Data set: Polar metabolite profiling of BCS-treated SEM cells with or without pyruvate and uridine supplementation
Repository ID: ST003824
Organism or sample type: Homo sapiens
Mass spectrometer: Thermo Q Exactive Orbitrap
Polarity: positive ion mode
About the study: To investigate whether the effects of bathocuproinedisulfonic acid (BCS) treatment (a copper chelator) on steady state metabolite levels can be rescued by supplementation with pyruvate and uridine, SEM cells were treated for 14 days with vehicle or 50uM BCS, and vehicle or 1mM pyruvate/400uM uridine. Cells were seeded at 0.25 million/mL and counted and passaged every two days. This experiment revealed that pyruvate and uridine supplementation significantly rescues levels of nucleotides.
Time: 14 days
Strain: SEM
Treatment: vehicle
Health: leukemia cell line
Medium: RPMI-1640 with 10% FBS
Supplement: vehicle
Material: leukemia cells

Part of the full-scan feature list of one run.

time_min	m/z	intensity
4.38	136.056	1.7e5
4.38	335.005	1.3e5
4.38	446.227	8.3e4
4.38	400.253	5.6e4
4.38	169.122	5.5e4
4.38	109.101	4.0e4
4.41	199.983	2.3e5
4.41	396.959	1.0e5
4.41	290.122	1.0e5
4.41	413.941	7.5e4
4.41	493.979	6.2e4
4.41	142.122	5.2e4
4.41	368.423	5.0e4
4.41	87.091	4.0e4
4.43	143.081	1.9e5
4.43	119.035	8.0e4
4.43	279.092	5.8e4
4.43	356.277	5.6e4
4.43	177.112	5.3e4
4.43	90.547	5.3e4
4.43	202.016	5.0e4
4.43	175.144	4.8e4
4.43	252.188	4.2e4
4.43	388.251	3.8e4
4.46	414.027	3.5e5
4.46	446.001	2.6e5
4.46	141.113	9.2e4
4.46	261.242	5.1e4
4.46	293.174	4.7e4
4.46	354.334	4.6e4
4.46	326.252	4.6e4
4.46	272.185	4.3e4
4.46	199.096	4.0e4
4.48	413.786	9.9e4
4.48	140.107	9.2e4
4.48	870.937	7.8e4
4.48	127.039	6.5e4
4.48	382.980	6.1e4
4.48	253.179	6.1e4
4.48	327.076	5.6e4
4.48	202.143	5.4e4
4.48	123.091	4.4e4
4.48	384.292	4.0e4
4.48	152.070	3.6e4
4.51	219.174	5.4e4
4.51	155.081	5.0e4
4.51	216.122	5.0e4
4.53	210.133	1.9e5
4.53	610.177	7.6e4
4.53	178.072	7.4e4
4.53	184.096	7.2e4
4.53	450.971	5.5e4
4.53	123.099	5.0e4
4.53	167.081	3.7e4
4.55	247.114	8.4e4
4.55	354.012	5.4e4
4.55	246.113	5.1e4
4.55	159.112	5.1e4
4.55	126.091	3.5e4
4.58	202.107	2.2e5
4.60	146.117	5.2e4
4.60	283.174	4.1e4
4.63	115.086	1.3e5
4.63	115.050	3.6e4
4.65	221.120	5.0e5
4.65	281.098	3.5e5
4.65	135.101	3.0e5
4.65	218.138	2.3e5
4.65	90.108	8.4e4
4.65	482.402	4.8e4
4.65	611.178	4.6e4
4.65	171.101	4.3e4
4.68	245.094	1.0e5
4.68	252.996	5.7e4
4.68	215.138	5.5e4
4.70	187.180	5.6e5
4.70	81.044	4.2e4
4.70	391.295	3.6e4
4.72	166.086	5.0e5
4.72	120.065	1.9e5
4.72	406.013	5.3e4
4.72	169.122	5.1e4
4.72	168.065	4.8e4
4.72	537.165	3.7e4
4.72	153.127	3.5e4
4.72	150.054	3.4e4
4.75	294.053	6.3e4
4.75	380.982	6.1e4
4.75	428.019	5.5e4
4.75	185.117	5.4e4
4.75	233.174	5.4e4
4.75	253.154	4.4e4
4.75	197.116	4.0e4
4.75	186.148	3.5e4
4.77	339.342	1.1e5
4.77	434.331	5.7e4
4.77	281.138	5.5e4
4.77	228.122	5.1e4
4.77	279.179	5.0e4
4.77	83.085	4.4e4
4.77	339.034	4.3e4
4.80	201.086	9.1e4
4.80	159.076	8.0e4
4.80	830.898	6.5e4
4.80	328.108	4.8e4
4.80	108.044	4.8e4
4.80	123.116	3.8e4
4.82	90.108	1.2e5
4.82	810.001	7.1e4
4.82	287.220	3.7e4
4.85	125.071	2.5e5
4.85	193.083	1.5e5
4.85	581.007	7.0e4
4.85	792.942	6.7e4
4.85	871.933	4.8e4
4.85	384.292	4.7e4
4.87	158.117	2.4e5
4.87	241.154	1.5e5
4.87	309.125	5.4e4
4.87	177.054	5.2e4
4.87	200.128	5.1e4
4.87	216.195	3.7e4
4.87	227.127	3.5e4
4.90	300.200	4.7e4
4.92	403.002	5.1e4
4.92	610.978	4.9e4
4.92	133.101	3.5e4
4.92	285.205	3.4e4
4.94	292.072	4.5e4
4.94	200.037	4.0e4
4.94	383.215	3.8e4
4.94	261.241	3.8e4
4.94	337.011	3.6e4
4.97	310.221	4.3e4
4.99	176.104	1.1e5
4.99	165.995	7.8e4
4.99	382.014	6.5e4
4.99	413.908	4.8e4
4.99	406.012	4.2e4
4.99	277.200	3.7e4
5.02	157.169	1.1e5
5.02	229.154	5.2e4
5.04	83.060	2.0e5
5.04	132.065	4.4e4
5.04	279.179	3.5e4
5.07	217.139	1.2e5
5.07	199.116	1.0e5
5.07	178.117	9.6e4
5.07	363.170	6.3e4
5.07	421.320	5.4e4
5.07	293.174	4.9e4
5.07	235.153	4.8e4
5.09	89.996	4.1e5
5.09	111.081	4.1e5
5.09	140.079	2.4e5
5.09	158.089	2.0e5
5.09	572.081	1.8e5
5.09	380.961	1.6e5
5.09	118.065	1.6e5
5.09	131.049	1.2e5
5.09	562.054	1.2e5
5.09	114.072	6.6e4
5.09	207.158	6.2e4
5.09	174.106	6.1e4
5.09	98.077	6.0e4
5.09	231.097	5.8e4
5.09	832.233	4.1e4
5.09	172.141	3.5e4
5.09	267.195	3.5e4
5.12	379.969	3.1e5
5.12	413.958	2.3e5
5.12	103.500	2.0e5
5.12	124.085	1.5e5
5.12	103.054	1.1e5
5.12	202.071	1.1e5
5.12	415.970	1.1e5
5.12	459.973	7.2e4
5.12	190.086	6.4e4
5.12	272.185	5.8e4
5.12	778.962	5.7e4
5.12	314.146	5.5e4
5.12	90.218	4.9e4
5.12	144.174	4.9e4
5.12	152.128	4.3e4
5.12	208.169	3.8e4
5.12	240.151	3.7e4
5.12	77.038	3.6e4
5.14	129.109	7.4e4
5.14	155.056	5.1e4
5.14	172.169	4.0e4
5.14	207.123	3.7e4
5.16	128.107	6.6e4
5.16	152.107	6.3e4
5.16	140.106	4.8e4
5.16	537.165	4.4e4
5.19	397.979	5.4e4
5.19	253.179	4.8e4
5.19	309.125	4.0e4
5.21	169.084	1.3e5
5.24	492.983	8.3e4
5.24	362.971	6.7e4
5.24	395.991	5.9e4
5.24	169.122	5.4e4
5.24	760.950	4.9e4
5.24	177.054	4.5e4
5.24	136.075	4.0e4
5.24	339.033	3.9e4
5.24	175.148	3.6e4
5.24	157.086	3.5e4
5.26	294.226	4.6e4
5.26	235.153	4.4e4
5.26	211.096	3.9e4
5.29	320.044	5.1e4
5.31	89.996	4.1e5
5.31	418.007	2.5e5
5.31	813.967	2.2e5
5.31	90.108	1.4e5
5.31	413.786	1.2e5
5.31	544.032	6.9e4
5.31	194.084	4.3e4
5.31	395.967	4.0e4
5.33	173.091	1.8e5
5.33	123.080	1.1e5
5.33	442.035	1.1e5
5.33	332.998	7.4e4
5.33	237.195	4.5e4
5.33	388.251	3.8e4
5.33	191.027	3.7e4
5.33	203.061	3.4e4
5.36	414.227	1.7e5
5.36	381.990	9.9e4
5.36	142.086	4.6e4
5.36	394.350	4.5e4
5.38	414.048	1.9e5
5.38	414.220	1.5e5
5.38	294.053	5.6e4
5.41	414.983	1.5e5
5.41	103.750	5.5e4
5.41	610.977	5.4e4
5.41	154.044	4.8e4
5.43	86.096	3.3e5
5.43	413.942	8.3e4
5.43	252.188	4.6e4
5.43	153.127	3.8e4
5.43	337.011	3.7e4
5.43	233.174	3.4e4
5.46	413.779	1.8e5
5.46	414.969	4.4e4
5.48	396.977	2.4e5
5.51	810.002	7.3e4
5.51	116.143	4.0e4
5.53	392.981	6.2e4
5.53	428.019	5.3e4
5.55	414.040	3.8e5
5.55	414.065	1.2e5
5.55	315.121	7.4e4
5.55	182.190	7.2e4
5.55	760.951	5.6e4
5.55	103.999	3.4e4
5.58	89.995	1.4e5
5.58	350.984	1.1e5
5.58	814.966	7.8e4
5.58	90.218	4.4e4
5.58	214.032	3.6e4
5.60	192.086	1.0e5
5.60	418.945	4.6e4
5.60	87.044	3.5e4
5.63	309.125	5.5e5
5.63	535.090	3.3e5
5.63	491.981	3.0e5
5.63	403.003	2.6e5
5.63	160.042	2.0e5
5.63	198.087	1.8e5
5.63	511.137	9.4e4
5.63	91.054	8.0e4
5.63	302.988	6.5e4
5.63	870.937	5.9e4
5.63	125.096	4.3e4
5.63	251.200	4.3e4
5.63	179.106	3.8e4
5.65	394.014	3.0e5
5.65	350.001	2.9e5
5.65	398.974	2.4e5
5.65	184.006	2.2e5
5.65	382.999	2.1e5
5.65	141.065	2.0e5
5.65	415.095	1.6e5
5.65	345.085	1.3e5
5.65	144.101	1.1e5
5.65	128.045	1.0e5
5.65	171.076	9.0e4
5.65	398.008	7.3e4
5.65	368.262	4.6e4
5.65	201.112	3.5e4
5.68	631.797	4.2e5
5.68	153.042	2.5e5
5.68	348.992	2.3e5
5.68	346.977	1.5e5
5.68	140.016	9.3e4
5.68	132.095	7.0e4
5.68	406.013	6.4e4
5.68	338.017	6.4e4
5.68	151.111	6.2e4
5.68	382.014	5.3e4
5.68	344.226	4.9e4
5.68	94.065	4.4e4
5.68	81.044	4.3e4
5.70	352.017	5.6e5
5.70	672.826	2.2e5
5.70	132.096	1.8e5
5.70	745.866	1.5e5
5.70	353.004	1.4e5
5.70	752.879	9.6e4
5.70	173.128	8.9e4
5.70	132.108	8.4e4
5.70	320.998	7.7e4
5.70	122.005	7.2e4
5.70	133.107	6.9e4
5.70	132.142	6.8e4
5.70	124.021	6.7e4
5.70	232.081	6.2e4
5.70	235.169	5.0e4
5.70	169.018	5.0e4
5.70	526.020	4.9e4
5.70	162.112	4.8e4
5.70	107.070	3.9e4
5.70	394.350	3.6e4
5.70	343.293	3.5e4
5.72	215.054	3.9e5
5.72	159.120	2.8e5
5.72	271.037	2.0e5
5.72	150.000	1.5e5
5.72	363.025	1.0e5
5.72	340.028	1.0e5
5.72	647.453	9.6e4
5.72	192.065	9.3e4
5.72	136.075	7.5e4
5.72	134.108	7.0e4
5.72	151.008	6.6e4
5.72	201.052	6.3e4
5.72	197.044	6.2e4
5.72	691.988	5.8e4
5.72	328.009	5.5e4
5.72	155.081	5.0e4
5.72	71.085	4.3e4
5.72	198.112	4.2e4
5.72	813.677	4.1e4
5.72	388.252	3.5e4
5.75	209.091	3.3e5
5.75	732.997	1.9e5
5.75	293.040	1.8e5
5.75	789.611	1.1e5
5.75	111.080	1.1e5
5.75	289.135	9.1e4
5.75	300.200	8.1e4
5.75	76.075	7.7e4
5.75	163.071	7.0e4
5.75	681.475	6.8e4
5.75	400.241	5.8e4
5.75	365.204	5.6e4
5.75	169.122	5.2e4
5.75	132.061	4.9e4
5.75	131.118	4.6e4
5.75	267.195	4.6e4
5.75	533.441	4.4e4
5.75	289.054	4.3e4
5.75	201.086	4.0e4
5.75	202.143	3.9e4
5.77	269.099	3.9e5
5.77	128.058	1.9e5
5.77	287.086	1.6e5
5.77	760.575	1.5e5
5.77	126.053	9.7e4
5.77	139.075	7.8e4
5.77	164.143	5.7e4
5.77	354.012	5.5e4
5.77	276.194	5.3e4
5.77	227.127	5.3e4
5.77	172.169	5.2e4
5.77	96.044	5.1e4
5.77	133.086	5.0e4
5.77	128.107	4.8e4
5.77	137.096	4.7e4
5.77	191.027	4.6e4
5.77	283.077	4.4e4
5.77	294.205	4.3e4
5.77	531.406	4.2e4
5.77	448.231	4.1e4
5.77	210.112	4.0e4
5.77	211.132	4.0e4
5.77	445.380	3.9e4
5.77	147.087	3.8e4
5.77	123.091	3.4e4
5.80	130.061	2.5e5
5.80	241.059	9.9e4
5.80	252.049	5.9e4
5.80	502.242	5.6e4
5.80	336.325	5.0e4
5.80	103.955	5.0e4
5.80	402.964	4.3e4
